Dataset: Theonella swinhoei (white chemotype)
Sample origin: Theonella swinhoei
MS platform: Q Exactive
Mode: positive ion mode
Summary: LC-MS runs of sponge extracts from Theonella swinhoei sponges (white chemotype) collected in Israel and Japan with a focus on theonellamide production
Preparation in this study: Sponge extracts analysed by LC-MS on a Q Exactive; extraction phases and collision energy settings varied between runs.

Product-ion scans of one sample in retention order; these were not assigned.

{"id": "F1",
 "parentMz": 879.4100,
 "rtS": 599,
 "msms": [[877.4529,100],[870.4059,51],[870.9092,41],[871.4030,28],[861.4264,21],[860.4409,19],[863.4144,19],[871.9007,16],[815.4097,12],[862.4257,11],[859.4315,11],[816.4114,7],[872.3970,7],[861.8927,6],[801.3979,4],[817.4106,3],[862.9061,3],[802.4067,3],[843.4232,3],[833.4233,3],[834.4255,3],[840.3762,2],[849.3871,2],[869.9095,2],[830.3811,2],[824.4011,2],[714.9658,2],[872.8966,2],[761.4907,2],[803.3741,2],[848.4043,2],[408.4096,2],[283.9297,1],[203.2290,1],[182.0092,1],[174.9321,1]]}

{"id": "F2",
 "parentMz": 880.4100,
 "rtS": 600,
 "msms": [[878.4576,100],[871.4053,83],[870.9060,65],[870.4107,56],[861.4230,46],[863.4143,40],[871.9081,36],[872.3928,25],[815.4104,22],[860.4438,21],[864.4036,20],[817.3948,19],[840.8807,19],[862.4362,17],[816.4156,17],[840.3793,13],[841.3689,7],[700.5013,5],[861.9012,5],[502.2271,5],[485.7448,4],[496.3295,4],[202.8645,3],[160.9415,2],[135.8602,2]]}

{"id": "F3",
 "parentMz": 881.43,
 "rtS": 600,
 "msms": [[865.4192,100],[881.4221,97],[204.0651,94],[819.4080,60],[147.0437,54],[801.3986,54],[879.4572,49],[870.9030,45],[863.4186,44],[871.4058,38],[870.4032,38],[239.1024,36],[871.9090,30],[864.4114,22],[872.3890,19],[841.3729,19],[833.3688,18],[874.3726,17],[872.8911,14],[879.9083,14],[861.4379,14],[840.8807,14],[817.3980,13],[182.0805,8],[861.8976,7],[873.8807,7],[842.3729,7],[818.4081,7],[840.3710,7],[849.3795,6],[816.4215,6],[862.4417,6],[815.4120,6],[850.3695,6],[864.8741,6],[773.6383,5]]}

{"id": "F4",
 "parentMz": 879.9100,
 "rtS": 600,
 "msms": [[870.9075,100],[870.4082,83],[871.4036,52],[863.4165,51],[860.4393,37],[861.4346,35],[872.3909,32],[871.9001,31],[879.9016,29],[862.4168,24],[815.4138,20],[840.8828,19],[840.3765,17],[872.8943,15],[816.4103,12],[801.4062,8],[877.4576,8],[848.3936,8],[817.4118,7],[862.8771,7],[861.8907,7],[803.3953,5],[533.0717,4],[422.7888,3],[255.7376,3],[123.0846,2]]}

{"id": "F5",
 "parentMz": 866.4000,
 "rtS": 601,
 "msms": [[849.4001,100],[848.4054,51],[801.3983,49],[847.4437,45],[848.8945,42],[857.3957,33],[850.4024,31],[857.8971,31],[802.4017,28],[858.3959,21],[849.8910,15],[864.4733,11],[858.8956,11],[856.8940,10],[846.4634,10],[856.3922,10],[803.4022,8],[859.3892,6],[757.3754,5],[826.8675,4],[826.3696,3],[804.3904,3],[840.8848,3],[832.3815,3],[833.3802,2],[840.3807,2],[758.3737,2],[434.2369,2],[127.0974,2],[831.3975,2],[284.1707,2],[839.8829,2],[855.9028,2],[229.1535,2],[847.8803,2],[705.2992,2]]}

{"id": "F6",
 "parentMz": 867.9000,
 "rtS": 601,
 "msms": [[849.3997,100],[850.4028,45],[848.8947,41],[848.4019,36],[857.8971,25],[851.3928,24],[858.3976,24],[857.3951,22],[802.4016,19],[849.8937,15],[858.8939,11],[803.4039,9],[859.3802,7],[850.8700,5],[801.4011,5],[826.3629,4],[859.8780,4],[856.8987,4],[852.3981,4],[840.3810,3],[827.3685,3],[826.8649,2],[834.3703,2],[860.3678,2],[835.3755,2],[804.4031,2],[832.3708,2],[805.3886,2],[758.3777,2],[831.3969,1],[841.3798,1],[127.0976,1],[706.8122,1],[284.1718,1],[229.1543,1]]}

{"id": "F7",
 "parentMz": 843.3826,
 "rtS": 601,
 "msms": [[834.8796,100],[835.3796,99],[835.8770,57],[834.3785,54],[836.3755,53],[827.8701,34],[827.3688,32],[836.8750,28],[828.3665,24],[837.3721,19],[829.4335,13],[828.8661,10],[787.3802,8],[826.8615,7],[837.8721,7],[803.4235,6],[826.3773,6],[127.0974,5],[838.3713,5],[818.8584,4],[825.8699,4],[812.3826,4],[830.3981,3],[284.1710,3],[693.2961,2],[788.3795,2],[812.8672,2],[799.3810,2],[256.1396,2],[805.3624,2],[270.1538,2],[801.4075,2],[193.1336,1],[450.2333,1],[813.3795,1],[819.8666,1]]}

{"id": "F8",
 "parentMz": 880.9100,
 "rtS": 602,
 "msms": [[870.4058,100],[870.9049,93],[871.4061,82],[863.4152,68],[872.4000,48],[871.9058,40],[204.0649,39],[861.4202,31],[865.4078,31],[872.8840,30],[840.3774,30],[864.4111,28],[862.4330,26],[817.3986,25],[816.4156,24],[801.3991,21],[819.4130,20],[840.8786,20],[147.0434,19],[880.9121,10],[873.3833,10],[815.4150,10],[239.1021,9],[841.3821,9],[873.8825,9],[818.3893,8],[850.3884,6],[803.3813,6],[847.9026,6],[469.9753,5],[424.2515,5],[863.8831,5],[849.3906,5],[271.1829,4],[296.2697,4],[136.0759,3]]}

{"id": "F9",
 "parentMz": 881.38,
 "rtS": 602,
 "msms": [[865.4142,100],[204.0653,76],[870.9061,74],[871.4060,70],[819.4093,66],[147.0438,52],[801.3991,47],[863.4210,43],[870.4036,40],[871.9080,35],[872.3979,33],[879.4293,31],[239.1012,29],[840.3806,26],[864.4099,26],[817.3896,20],[873.3811,20],[874.3779,20],[861.4299,19],[840.8788,19],[842.3754,17],[862.4315,16],[818.4003,16],[872.8915,15],[849.3945,15],[833.3612,9],[850.3721,8],[841.3766,8],[816.4216,8],[861.9001,8],[862.9106,8],[873.8882,7],[848.3864,7],[182.0806,6],[851.3736,6],[865.8650,6]]}

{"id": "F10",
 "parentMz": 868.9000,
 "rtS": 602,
 "msms": [[849.3992,100],[850.4009,56],[851.3940,39],[858.3951,23],[848.8945,21],[849.8911,21],[857.8952,15],[858.8955,13],[852.3906,13],[859.3875,8],[803.4031,8],[850.8634,6],[859.8779,5],[801.3928,5],[860.3665,4],[851.8613,4],[802.3957,4],[826.8678,4],[826.3610,4],[866.8940,3],[835.3838,3],[127.0973,2],[804.4032,2],[861.8986,2],[848.3999,2],[861.3951,1],[434.2372,1],[841.8712,1],[677.3078,1],[827.8629,1],[229.1529,1],[860.8831,1],[805.3962,1],[827.3620,1],[707.3088,1]]}

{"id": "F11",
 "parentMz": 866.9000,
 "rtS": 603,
 "msms": [[849.3989,100],[848.3989,55],[848.8951,44],[801.3979,42],[850.4018,41],[847.4435,40],[857.3948,38],[857.8979,32],[802.4016,28],[858.3972,24],[849.8935,17],[858.8967,12],[856.8941,10],[859.3859,8],[856.3943,8],[803.4073,7],[866.9003,6],[851.3936,5],[757.3694,5],[826.3693,4],[827.3703,3],[850.8677,3],[758.3760,3],[284.1709,3],[859.8733,3],[826.8702,3],[804.3984,2],[832.3774,2],[815.4124,2],[833.3748,2],[839.8782,2],[127.0972,2],[840.8778,2],[833.8694,2],[707.3102,2],[434.2380,2]]}

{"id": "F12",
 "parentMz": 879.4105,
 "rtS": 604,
 "msms": [[870.9080,100],[870.4070,94],[871.4088,81],[863.4178,40],[871.9028,32],[861.4104,27],[873.3949,21],[862.4043,20],[872.8919,20],[864.4047,20],[872.3923,19],[861.8971,19],[840.8757,18],[840.3749,18],[860.4402,16],[815.4103,13],[849.3929,11],[817.3940,11],[862.9017,8],[841.3829,6],[863.8986,6],[816.4110,5],[848.8938,5],[870.7488,5],[802.4011,4],[284.1707,4],[856.3799,4],[848.3939,3],[826.0582,3],[850.3870,3],[857.3811,3],[835.3843,3],[679.9331,3],[510.9529,3],[256.1763,2],[515.5198,2]]}

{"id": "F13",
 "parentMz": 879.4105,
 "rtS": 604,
 "msms": [[865.4131,100],[871.4037,75],[870.9090,70],[801.3976,58],[819.4058,57],[863.4089,52],[872.4025,52],[871.9095,45],[870.4070,44],[204.0647,31],[864.4087,28],[147.0438,25],[840.3782,24],[872.8999,22],[840.8826,21],[841.3762,20],[862.4282,19],[861.9051,18],[874.3773,18],[861.4450,17],[850.3755,17],[873.8898,17],[833.3802,16],[239.1016,16],[833.8680,10],[818.3851,10],[842.3794,9],[815.4121,9],[873.3859,9],[864.8805,8],[849.3893,7],[817.4083,7],[862.8987,6],[841.8857,6],[839.3994,6],[842.8759,5]]}

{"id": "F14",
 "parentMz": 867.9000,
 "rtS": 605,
 "msms": [[849.3997,100],[848.4011,46],[848.8951,44],[850.4012,44],[857.8998,26],[857.3956,24],[851.3931,23],[858.3966,21],[849.8926,16],[802.4013,16],[858.8930,15],[859.3892,8],[803.4062,6],[856.8911,5],[801.3975,5],[850.8849,4],[859.8884,3],[840.3876,3],[852.3971,3],[832.3725,3],[826.3710,3],[834.3804,2],[800.8489,2],[826.8633,2],[865.8881,2],[804.3962,2],[284.1704,2],[434.2359,2],[827.3621,2],[833.3731,2],[847.4385,2],[835.3831,2],[815.4087,1],[127.0973,1],[839.8834,1],[698.3068,1]]}

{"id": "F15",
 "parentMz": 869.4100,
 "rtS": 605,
 "msms": [[849.3996,100],[850.4033,91],[851.3946,67],[869.4083,56],[867.4117,54],[849.8917,39],[852.3960,28],[858.3986,25],[858.8910,24],[859.3817,18],[850.8838,14],[853.4139,14],[859.8637,8],[861.8987,8],[860.3756,7],[827.3619,7],[803.3961,6],[861.3909,5],[862.3881,5],[851.8608,3],[804.3926,3],[826.8680,3],[827.8767,3],[860.8796,3],[802.4039,2],[832.3939,2],[284.1705,2],[835.3847,2],[828.8655,2],[127.0973,2],[828.3573,2],[840.8832,2],[530.2700,2],[834.3851,2],[848.4010,2],[805.3863,2]]}

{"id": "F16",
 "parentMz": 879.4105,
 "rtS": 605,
 "msms": [[870.9042,100],[871.4091,91],[870.4089,83],[879.4157,66],[863.4137,56],[871.9075,38],[864.4136,31],[861.4307,30],[862.4067,30],[872.3921,28],[865.4031,22],[873.3823,22],[840.8782,22],[861.9083,21],[815.4129,20],[840.3796,18],[872.8939,18],[850.3937,16],[862.9009,15],[841.3870,14],[204.0655,14],[817.4098,13],[873.8831,12],[849.3860,12],[819.4028,12],[816.4097,12],[801.3935,7],[849.8909,7],[848.3927,7],[848.8895,6],[833.3943,6],[147.0437,6],[239.1019,5],[864.8663,5],[847.8831,4],[842.3734,4]]}

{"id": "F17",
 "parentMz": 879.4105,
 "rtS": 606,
 "msms": [[871.4069,100],[870.9079,99],[865.4176,70],[863.4189,55],[871.9058,53],[870.4051,48],[204.0648,41],[879.4120,39],[864.4179,37],[819.4091,34],[801.4006,32],[872.3859,29],[873.3875,25],[840.8785,25],[840.3787,23],[862.4341,22],[147.0435,22],[841.3754,22],[872.8927,20],[815.4054,18],[842.3725,18],[874.3875,18],[239.1023,16],[861.9019,15],[841.8771,14],[816.4204,9],[833.3959,8],[861.4196,8],[849.3977,8],[864.8900,7],[828.3663,7],[850.3860,7],[817.4141,7],[849.8794,6],[856.9213,4],[830.3954,4]]}

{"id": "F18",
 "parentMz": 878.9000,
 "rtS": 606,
 "msms": [[870.9084,100],[870.4059,90],[871.4073,58],[861.4183,31],[871.9069,23],[862.4127,20],[860.4483,19],[876.4753,17],[815.4178,15],[861.9064,15],[878.9086,10],[816.4228,9],[833.4286,9],[801.4017,9],[859.4573,8],[848.9014,7],[848.3967,6],[802.4054,6],[840.3862,3],[863.4117,3],[834.4371,3],[871.5693,3],[849.3915,3],[842.4340,3],[869.4142,3],[795.3622,3],[872.3713,2],[856.9044,2],[844.3997,2],[284.1713,2],[862.9031,2],[853.3896,2],[856.4008,2],[127.0979,2],[525.4663,2],[256.1775,2]]}

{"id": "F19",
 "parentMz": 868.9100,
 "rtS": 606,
 "msms": [[849.3996,100],[850.4023,56],[851.3951,36],[848.8959,34],[858.3975,27],[849.8938,22],[857.8999,20],[858.8959,18],[852.3925,15],[859.3901,12],[850.8815,7],[803.4014,7],[859.8848,6],[861.3942,6],[866.8961,4],[851.8740,3],[861.9004,3],[848.4019,3],[860.3851,3],[804.3918,3],[860.8667,3],[826.3721,3],[802.3856,3],[801.3976,2],[840.8776,2],[127.0976,2],[866.4636,1],[841.3899,1],[826.8684,1],[862.3898,1],[833.3846,1],[707.3106,1],[815.4069,1],[832.3743,1],[853.4055,1],[229.1541,1]]}

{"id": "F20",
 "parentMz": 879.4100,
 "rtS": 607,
 "msms": [[870.9077,100],[877.4779,97],[870.4063,95],[871.4067,56],[871.9094,33],[861.4391,29],[860.4476,24],[815.4143,20],[840.3795,20],[863.4158,19],[872.3984,19],[862.4106,16],[861.9026,12],[801.4008,11],[862.9073,8],[859.4648,8],[833.4307,8],[816.4234,8],[848.3985,4],[847.4050,4],[840.8859,4],[802.3984,4],[870.5657,4],[847.8988,3],[848.8896,3],[853.4017,3],[849.3888,3],[872.8854,3],[844.4185,3],[817.4054,3],[732.3185,3],[857.4012,3],[834.4484,2],[593.7078,2],[566.4595,2],[494.2070,2]]}

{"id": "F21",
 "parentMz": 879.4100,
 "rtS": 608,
 "msms": [[870.9075,100],[870.4072,80],[871.4054,74],[863.4199,36],[871.9061,31],[861.4329,28],[872.3986,26],[840.3807,26],[864.4016,21],[862.4185,19],[872.8989,18],[873.3917,18],[840.8812,16],[815.4128,14],[861.9013,11],[841.3845,11],[848.3913,9],[849.3879,9],[860.4427,5],[849.8879,4],[847.9002,4],[862.8964,4],[863.9057,4],[816.4175,4],[847.4060,4],[856.4063,4],[833.4243,3],[722.8077,3],[817.3967,3],[819.3994,3],[541.2853,3],[848.8710,3],[127.0972,3],[341.2389,3],[461.7128,2]]}

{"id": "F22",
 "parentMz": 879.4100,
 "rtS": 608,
 "msms": [[204.0651,100],[870.9086,57],[147.0437,52],[871.4059,50],[865.4212,44],[239.1021,37],[863.4160,29],[870.4078,29],[871.9037,23],[864.4196,19],[872.3857,19],[840.8844,18],[872.8950,13],[874.3930,13],[873.3921,13],[801.3973,13],[819.4055,12],[861.9011,12],[862.4163,12],[841.3835,11],[861.4290,11],[816.4158,10],[840.3784,10],[182.0809,10],[873.8944,9],[815.4147,9],[136.0753,9],[862.8971,5],[842.3749,5],[849.8740,5],[833.3734,5],[193.0960,4],[848.8875,4],[834.4241,3],[817.4097,3],[864.8865,3]]}

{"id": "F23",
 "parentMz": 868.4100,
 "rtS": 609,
 "msms": [[849.3996,100],[850.4022,50],[848.8958,47],[857.8990,32],[848.3979,32],[851.3978,31],[868.4150,31],[858.3942,22],[849.8936,20],[857.3967,20],[858.8972,16],[866.4510,13],[852.3962,11],[859.3892,10],[802.3995,7],[850.8774,6],[803.4023,5],[866.8979,5],[859.8799,3],[801.3868,3],[832.3842,3],[851.8663,3],[840.3890,2],[284.1714,2],[861.4006,2],[127.0974,2],[860.3757,2],[804.3911,2],[843.8861,2],[815.4062,2],[706.8178,2],[839.8914,1],[816.4011,1],[826.8629,1],[434.2358,1],[840.8764,1]]}

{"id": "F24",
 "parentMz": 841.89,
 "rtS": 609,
 "msms": [[834.3799,100],[834.8807,74],[841.8881,24],[835.3787,17],[825.8660,6],[833.3654,4],[833.8837,3],[826.3546,3],[822.4191,2],[127.0977,2],[683.7941,2],[825.3824,2],[815.4125,2],[811.8655,2],[690.7950,2],[684.3006,2],[284.1721,2],[804.3661,2],[706.8107,2],[820.3745,2],[777.3455,1],[699.8043,1],[801.3942,1],[691.3002,1],[677.2979,1],[677.7897,1]]}

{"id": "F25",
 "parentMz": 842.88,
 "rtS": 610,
 "msms": [[834.3790,100],[834.8804,85],[835.3789,60],[835.8786,26],[842.8834,11],[825.8678,6],[826.8691,5],[826.3586,5],[836.3710,4],[827.3646,4],[833.8830,3],[811.8719,3],[683.7870,3],[127.0972,2],[833.3782,2],[284.1712,2],[801.4041,2],[787.3712,2],[812.3689,2],[684.3005,2],[691.2983,2],[820.3819,1],[270.1562,1],[786.8397,1],[797.3895,1],[700.3047,1],[835.0078,1]]}

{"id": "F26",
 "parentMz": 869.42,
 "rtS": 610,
 "msms": [[850.4007,100],[849.4000,94],[851.3951,68],[869.4077,55],[867.4118,51],[849.8942,41],[852.3960,31],[858.8929,29],[858.3922,24],[853.3965,14],[850.8704,13],[859.3879,12],[859.8787,10],[860.3613,7],[861.8985,7],[848.8975,7],[851.8639,6],[862.4054,3],[861.3909,3],[826.3554,3],[698.8069,2],[827.3763,2],[826.8769,2],[127.0977,2],[860.8909,2],[284.1712,2],[805.8698,2],[229.1535,2],[767.6312,2],[817.4025,2],[605.1725,2],[205.9427,1],[200.7937,1],[181.1331,1],[257.0472,1]]}

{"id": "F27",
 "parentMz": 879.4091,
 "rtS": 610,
 "msms": [[870.9068,100],[204.0651,99],[871.4082,84],[870.4086,67],[147.0437,56],[871.9026,53],[863.4192,47],[872.3925,47],[239.1024,34],[864.4055,31],[861.4325,27],[873.3788,27],[840.8780,27],[865.4117,23],[872.8964,20],[840.3774,18],[815.4087,17],[873.8879,16],[861.9011,15],[862.4497,14],[849.3897,14],[841.3856,12],[834.4255,8],[816.4158,7],[848.3946,7],[817.4183,7],[833.4277,7],[850.3807,7],[819.4249,7],[182.0805,5],[673.7563,5],[874.3708,5],[849.8920,5],[848.8832,5],[802.4045,4],[818.4216,4]]}

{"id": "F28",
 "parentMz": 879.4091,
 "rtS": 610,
 "msms": [[204.0650,100],[147.0436,60],[870.9084,41],[239.1020,39],[865.4211,35],[871.4056,33],[863.4164,23],[870.4100,18],[872.3849,17],[840.8816,16],[864.4310,15],[871.9024,14],[862.4099,12],[872.8962,12],[873.8791,11],[840.3784,9],[841.3805,9],[873.3996,9],[182.0810,9],[861.4235,9],[861.9032,9],[136.0752,8],[815.4133,8],[849.3964,7],[816.4140,4],[261.0851,4],[833.4026,3],[819.4076,3],[849.8871,3],[817.4114,3],[874.3757,3],[862.9086,3],[193.0972,3],[842.3793,3],[801.3953,3],[863.8772,3]]}

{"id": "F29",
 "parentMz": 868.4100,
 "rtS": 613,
 "msms": [[849.3994,100],[848.8954,46],[850.4033,42],[848.3981,30],[868.4150,27],[857.8977,27],[851.3967,27],[858.3953,26],[849.8953,20],[858.8935,16],[857.3946,16],[866.4549,11],[852.3925,9],[859.3865,9],[850.8843,6],[866.9059,6],[832.3788,4],[859.8769,4],[826.3669,3],[815.4073,3],[840.8817,2],[843.9012,2],[284.1704,2],[707.3110,2],[434.2378,2],[706.8177,2],[801.3991,2],[844.4054,2],[127.0979,2],[840.3801,1],[835.3902,1],[826.8700,1],[677.3094,1],[802.3825,1],[834.3760,1],[861.3909,1]]}

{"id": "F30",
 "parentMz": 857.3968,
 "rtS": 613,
 "msms": [[841.3856,100],[841.8878,100],[850.3897,91],[842.3865,76],[849.3950,74],[850.8911,72],[848.8955,54],[849.8929,51],[851.3888,45],[842.8864,38],[851.8887,27],[843.3849,21],[852.3842,13],[833.3658,8],[801.3987,7],[843.8754,7],[832.8729,6],[817.4390,6],[127.0978,6],[840.8876,5],[284.1706,5],[852.8796,4],[848.3872,4],[815.4159,4],[840.3891,4],[816.4163,4],[700.3101,4],[270.1553,3],[826.8767,3],[835.3851,3],[819.8758,3],[826.3936,3],[833.8697,3],[837.3977,3],[820.3665,3],[836.8916,3]]}

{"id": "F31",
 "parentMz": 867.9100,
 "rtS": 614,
 "msms": [[849.3989,100],[848.8953,50],[848.3979,49],[857.8976,43],[850.4012,41],[857.3957,33],[858.3951,30],[851.3975,22],[849.8929,21],[858.8947,18],[859.3896,8],[850.8808,6],[856.8978,4],[859.8832,4],[826.3713,4],[852.3959,3],[127.0974,3],[840.8785,3],[839.8759,3],[815.4072,3],[826.8699,3],[840.3878,2],[284.1701,2],[860.3677,2],[706.8090,2],[802.3963,2],[827.3694,2],[865.8937,2],[801.3708,2],[801.8572,2],[803.4080,2],[698.3047,2],[800.8599,2],[832.3777,1],[847.4359,1],[707.3107,1]]}

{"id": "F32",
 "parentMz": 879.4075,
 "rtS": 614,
 "msms": [[870.9094,100],[870.4068,91],[871.4091,87],[871.9098,53],[863.4161,43],[877.4811,38],[872.4106,36],[861.4149,34],[862.4116,31],[848.3929,30],[815.4123,27],[849.3972,25],[848.8986,25],[861.8892,23],[860.4731,21],[872.9017,16],[840.3792,16],[833.4307,13],[816.4226,12],[834.4361,11],[873.3944,6],[801.4133,6],[849.9045,6],[862.9073,5],[864.4084,5],[863.9069,5],[840.8837,5],[871.5689,4],[802.4094,4],[857.8979,4],[859.4650,4],[857.4055,4],[284.1720,3],[780.0482,3],[847.3948,3],[771.3979,3]]}

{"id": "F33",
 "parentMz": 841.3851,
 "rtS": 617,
 "msms": [[834.3793,100],[841.3862,49],[834.8809,31],[839.4292,5],[833.3778,5],[833.8681,4],[821.4197,4],[825.8616,4],[832.8683,3],[822.4224,2],[699.8060,2],[811.8674,2],[832.3899,2],[127.0974,2],[677.2925,2],[825.3847,2],[706.8091,2],[697.8041,2],[801.3988,2],[815.4086,1],[826.3611,1]]}

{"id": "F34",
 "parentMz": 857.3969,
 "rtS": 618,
 "msms": [[841.8871,100],[850.3904,87],[841.3854,85],[849.3951,77],[850.8922,70],[849.8943,70],[842.3857,69],[851.3887,52],[842.8865,35],[851.8882,26],[843.3809,17],[852.3883,13],[817.4312,12],[833.3707,9],[840.8856,8],[801.3910,7],[848.8967,7],[832.8741,7],[843.8822,6],[284.1714,5],[833.8734,5],[818.4296,5],[844.4160,5],[827.3799,5],[127.0976,4],[803.3865,4],[819.3682,4],[815.4155,4],[834.3706,3],[816.4105,3],[698.8075,3],[827.8596,3],[819.8646,2],[270.1546,2],[793.8450,2],[813.3949,2]]}

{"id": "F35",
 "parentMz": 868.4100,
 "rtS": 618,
 "msms": [[849.3987,100],[848.8953,53],[850.4016,43],[857.8973,33],[848.3973,30],[858.3963,29],[868.4142,27],[851.3988,25],[849.8950,25],[857.3949,19],[858.8953,17],[859.3924,12],[866.4496,11],[850.8798,9],[852.4034,8],[866.8984,6],[859.8818,5],[840.3838,4],[861.3964,3],[707.3077,3],[832.3866,3],[835.3810,3],[826.8626,3],[860.3801,2],[127.0975,2],[839.8833,2],[284.1697,2],[851.8652,2],[826.3741,2],[840.8814,2],[530.2731,2],[801.3578,2],[835.8847,2],[861.8751,2],[841.3725,1],[833.3799,1]]}

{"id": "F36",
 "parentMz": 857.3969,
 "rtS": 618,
 "msms": [[841.8879,100],[841.3864,82],[850.3919,81],[850.8906,75],[842.3860,74],[851.3896,52],[842.8871,39],[845.4594,35],[849.8959,29],[851.8867,28],[843.3849,25],[817.4305,14],[852.3877,13],[801.3963,9],[852.8837,7],[844.4322,6],[802.4001,5],[849.3907,5],[818.4272,5],[832.8723,5],[833.3806,5],[827.3928,5],[815.4191,4],[284.1707,4],[816.4117,3],[837.3813,3],[127.0976,2],[843.8793,2],[833.8835,2],[813.3846,2],[836.3973,2],[699.8016,2],[819.3774,2],[794.3519,2],[803.3867,2],[256.1758,2]]}

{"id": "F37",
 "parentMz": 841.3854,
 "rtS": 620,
 "msms": [[834.8802,100],[834.3794,96],[835.3789,75],[835.8785,38],[836.3774,23],[827.3671,18],[836.8760,16],[827.8705,12],[787.3821,7],[828.3868,7],[826.3613,7],[825.8707,5],[837.3849,5],[826.8724,4],[127.0975,3],[284.1714,3],[833.8787,3],[544.2890,3],[801.4055,3],[786.8456,2],[690.8051,2],[562.3046,2],[684.3004,1],[683.7906,1],[253.1553,1],[697.8040,1],[812.8743,1],[764.3860,1],[692.2924,1],[256.1763,1],[833.3891,1],[270.1565,1],[797.3925,1],[811.8701,1],[353.1934,1],[821.3676,1]]}

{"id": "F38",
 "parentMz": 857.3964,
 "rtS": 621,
 "msms": [[841.8875,100],[850.3907,97],[841.3855,88],[849.8947,87],[849.3956,75],[850.8900,68],[842.3849,64],[851.3904,54],[842.8879,39],[851.8853,25],[843.3787,17],[817.4321,13],[852.3850,12],[801.3955,12],[848.8970,8],[843.8697,7],[833.3848,7],[844.4029,6],[127.0974,6],[840.8865,6],[802.3873,6],[832.8734,5],[699.3151,5],[826.8657,5],[815.4212,5],[818.4324,5],[284.1717,5],[833.8742,4],[698.8076,4],[816.4216,4],[826.3926,4],[827.3831,4],[794.3489,4],[803.3777,4],[707.8097,2],[834.3724,2]]}

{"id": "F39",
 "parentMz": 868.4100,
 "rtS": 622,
 "msms": [[849.3994,100],[848.8958,54],[850.4005,46],[857.8968,35],[868.4156,31],[858.3940,30],[848.4004,30],[849.8937,27],[851.4017,26],[857.3967,20],[858.8974,16],[866.4518,11],[859.3898,9],[852.3947,9],[859.8861,5],[850.8803,4],[861.4005,4],[826.8636,3],[815.4058,3],[840.3883,3],[832.3808,3],[860.3725,3],[530.2689,2],[284.1713,2],[697.8043,2],[127.0977,1],[835.3727,1],[434.2368,1],[256.1755,1],[706.8098,1],[548.2781,1],[834.3814,1],[827.3709,1],[685.3021,1],[229.1533,1],[834.8696,1]]}

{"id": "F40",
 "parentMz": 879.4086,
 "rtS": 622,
 "msms": [[877.4772,100],[870.9083,52],[870.4076,46],[871.4088,40],[871.9105,29],[815.4149,22],[863.4176,16],[862.4010,15],[872.4024,14],[861.4373,14],[816.4214,13],[861.9054,11],[848.3980,10],[848.8968,10],[801.3974,8],[860.4505,8],[857.3984,7],[859.4695,6],[849.4007,5],[857.9021,2],[802.4003,2],[872.9108,2],[869.4011,2],[870.5665,2],[819.4109,2],[840.8823,2],[862.9140,2],[869.9016,2],[847.4004,2],[127.0974,2],[780.4130,2],[284.1707,2],[831.4590,2],[833.4323,2],[353.1913,1],[863.9130,1]]}
